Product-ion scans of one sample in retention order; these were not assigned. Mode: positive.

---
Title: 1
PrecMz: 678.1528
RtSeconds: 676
productMz: [117.0909,351.2233,365.1356,380.2434,389.2495,409.2634,409.7647,438.2845,447.2911,467.3051,467.8069,496.3277,505.3307,525.3455]
i: [47,41,58,62,66,92,41,100,64,78,52,76,46,53]

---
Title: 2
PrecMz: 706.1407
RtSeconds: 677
productMz: [365.1341,366.1364,389.2502,409.2650,447.2908,467.8076,505.3344,621.4205,686.7966,687.1323,687.4656,687.8000,688.1329,706.1432]
i: [12,2,2,2,1,2,2,2,76,73,44,19,5,100]

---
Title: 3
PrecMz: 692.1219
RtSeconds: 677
productMz: [447.2889,621.4178,667.4517,667.7858,668.1276,687.1379,687.4653,687.8016,688.1344,688.4670,688.8018,689.1370,689.4680,692.1246]
i: [7,9,9,11,7,8,15,26,31,100,69,25,10,52]

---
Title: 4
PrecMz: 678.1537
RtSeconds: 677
productMz: [117.0908,351.2237,365.1331,380.2434,389.2494,409.2649,438.2853,438.7866,447.2892,467.3058,467.8074,496.3283,525.3466,554.3671]
i: [35,36,56,66,52,100,82,45,61,74,41,48,35,40]

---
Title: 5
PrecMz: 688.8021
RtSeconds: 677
productMz: [686.4512,686.7972,687.1319,688.8017]
i: [1,87,100,1]

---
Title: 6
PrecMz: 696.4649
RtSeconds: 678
productMz: [81.0321,175.1295,389.2480,409.2639,437.2779,438.2831,447.2878,467.3022,496.3280,525.3475,554.3604,680.7976,681.1321,696.4634]
i: [4,6,5,7,7,9,4,4,6,6,5,6,6,100]

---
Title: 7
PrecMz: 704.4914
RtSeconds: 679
productMz: [365.1341,389.2503,409.2674,438.2892,447.2913,496.3252,505.3317,525.3459,563.3826,621.4155,686.7975,687.1326,687.4666,687.7957]
i: [24,7,7,9,9,7,7,6,6,7,100,93,57,13]

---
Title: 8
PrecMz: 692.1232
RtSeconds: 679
productMz: [108.0867,117.0884,157.1208,679.4502,680.7914,681.1190,687.1374,687.4618,687.8021,688.1357,688.4684,688.8040,689.1383,692.1274]
i: [7,7,8,7,8,7,8,11,23,35,100,45,34,47]

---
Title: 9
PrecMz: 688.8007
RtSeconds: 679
productMz: [686.7975,687.1319]
i: [86,100]

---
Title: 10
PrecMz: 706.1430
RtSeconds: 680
productMz: [365.1320,380.2422,389.2483,409.2636,447.2897,467.3079,496.3251,679.4587,686.7967,687.1308,687.4648,687.8016,688.1319,706.1434]
i: [4,1,1,1,1,1,2,2,21,24,13,4,2,100]

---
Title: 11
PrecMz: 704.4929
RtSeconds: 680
productMz: [365.1340,380.2448,389.2464,409.2658,438.2853,447.2924,467.3086,496.3280,505.3357,679.4614,686.7995,687.1315,687.4643,687.8018]
i: [30,9,9,12,19,10,11,16,13,14,88,100,51,28]

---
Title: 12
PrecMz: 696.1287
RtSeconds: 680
productMz: [115.0759,351.2248,380.2455,387.2314,389.2508,409.2628,438.2878,445.2755,447.2907,467.3071,496.3272,505.3344,583.3893,696.1293]
i: [6,5,7,7,5,7,13,8,11,13,9,5,5,100]

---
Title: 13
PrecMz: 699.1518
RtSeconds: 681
productMz: [389.2448,409.2633,438.2856,447.2901,467.3073,467.8059,496.3264,505.3288,554.3713,696.1277,696.4659,696.7971,697.1300,697.4614]
i: [11,19,16,12,14,12,15,10,11,90,100,75,38,17]

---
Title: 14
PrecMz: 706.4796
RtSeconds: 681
productMz: [365.1342,409.2672,438.2866,447.2941,467.3067,496.3263,525.3456,563.3735,679.4567,686.7961,687.1326,687.4664,687.8036,706.4794]
i: [3,2,2,1,1,1,1,1,1,11,10,6,3,100]

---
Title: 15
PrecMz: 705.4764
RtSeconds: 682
productMz: [365.1340,380.2449,389.2482,409.2661,438.2855,447.2924,467.3056,496.3296,679.4610,686.7990,687.1331,687.4662,687.7975,705.4736]
i: [12,5,5,6,7,6,6,6,7,36,36,22,6,100]

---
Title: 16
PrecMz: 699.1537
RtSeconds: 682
productMz: [380.2437,389.2501,409.2615,438.2841,467.3055,496.3287,505.3329,554.3701,563.3799,696.1276,696.4619,696.7979,697.1321,697.4700]
i: [17,17,17,26,23,17,14,12,10,100,90,84,42,13]

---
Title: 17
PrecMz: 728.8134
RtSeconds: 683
productMz: [685.4308,686.7962,687.1371,705.4697,705.8094,706.1433,706.4797,706.8125,707.1479,707.4800,725.1544,725.5884,725.8194,726.5879]
i: [11,13,13,9,9,82,100,68,26,15,6,10,5,10]

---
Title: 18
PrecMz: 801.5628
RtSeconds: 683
productMz: [117.0905,342.2167,380.2387,389.2536,409.2671,409.7617,438.2799,447.2902,496.3310,525.3513,554.3688,687.1314,706.1514,737.4952]
i: [50,47,60,71,100,49,64,68,99,88,57,49,60,56]

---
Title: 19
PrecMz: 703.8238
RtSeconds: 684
productMz: [365.1357,389.2491,409.2657,438.2867,447.2897,467.3074,496.3268,505.3331,525.3489,563.3747,621.4137,679.4559,686.7987,687.1331]
i: [74,93,91,100,71,97,65,61,62,59,72,93,67,58]

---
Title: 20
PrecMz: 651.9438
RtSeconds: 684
productMz: [123.0426,237.1057,311.1497,315.1594,337.1029,338.1052,554.3740,583.4039,648.4396,648.7736,649.4382,649.5357,650.4422,651.9425]
i: [7,5,7,16,100,22,5,7,6,8,14,23,7,37]

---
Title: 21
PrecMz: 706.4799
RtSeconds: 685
productMz: [365.1351,380.2440,409.2666,438.2857,447.2923,467.3053,496.3268,505.3344,563.3754,679.4591,686.7993,687.1326,687.4664,706.4801]
i: [1,1,1,1,1,1,1,1,1,1,2,3,2,100]

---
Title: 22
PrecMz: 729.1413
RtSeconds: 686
productMz: [686.7917,687.1290,687.4644,705.4725,705.8167,706.1454,706.4793,706.8132,707.1504,707.4842,725.4917,725.5820,725.8242,726.5920]
i: [4,5,4,7,4,91,100,73,31,12,7,8,5,9]

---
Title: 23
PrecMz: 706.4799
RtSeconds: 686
productMz: [380.2445,389.2487,409.2633,438.2859,447.2913,467.3068,496.3261,505.3326,525.3477,679.4585,686.8005,687.1325,687.4682,706.4800]
i: [1,1,1,1,1,1,1,1,1,1,1,2,1,100]

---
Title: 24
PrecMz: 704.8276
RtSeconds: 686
productMz: [380.2453,389.2505,409.2652,409.7652,438.2866,438.7889,447.2915,467.3066,496.3282,505.3307,525.3495,563.3763,621.4149,679.4572]
i: [60,54,90,46,89,47,66,94,100,55,71,51,49,73]

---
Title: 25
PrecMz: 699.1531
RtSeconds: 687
productMz: [117.0915,380.2439,389.2497,409.2642,438.2846,447.2894,467.3051,496.3260,496.8300,505.3322,525.3489,696.1288,696.4617,696.7994]
i: [78,79,71,95,100,77,95,94,54,56,63,71,90,64]

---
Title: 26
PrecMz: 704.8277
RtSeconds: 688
productMz: [117.0914,380.2467,389.2495,409.2653,438.2860,438.7889,447.2919,467.3059,496.3267,505.3322,525.3492,563.3734,621.4163,679.4595]
i: [51,59,61,94,100,43,66,92,85,57,61,58,55,74]

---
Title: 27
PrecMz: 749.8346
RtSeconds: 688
productMz: [345.1905,389.2515,403.2304,409.2665,445.2749,503.3136,525.3561,706.1435,706.4796,706.8097,707.1477,724.8212,730.4860,749.8343]
i: [3,3,3,3,3,3,2,11,17,13,4,3,4,100]

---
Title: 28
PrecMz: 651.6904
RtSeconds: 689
productMz: [311.1435,337.1036,338.1052,365.1386,563.4003,648.7683,649.3055,649.4486,649.5277,651.6910]
i: [9,100,21,5,6,6,4,13,18,95]

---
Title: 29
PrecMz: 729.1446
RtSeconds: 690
productMz: [706.1447,706.4785,706.6382,706.8140,707.1499,707.4821,707.8149,725.4920,725.5908,725.8262,726.1642,726.5002,726.5872,726.8163]
i: [81,100,1,74,33,11,5,12,4,12,9,4,4,2]

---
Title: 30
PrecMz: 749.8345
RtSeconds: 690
productMz: [287.1476,561.3636,590.8801,687.1336,706.1462,706.4778,706.8159,707.1516,707.4833,724.8115,725.1492,725.4997,725.8245,749.8333]
i: [3,2,2,2,18,18,14,4,2,3,3,2,4,100]

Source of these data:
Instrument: maXis
Material: swab
Title: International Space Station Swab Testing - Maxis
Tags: International Space Station, ISS, Swabs, Test
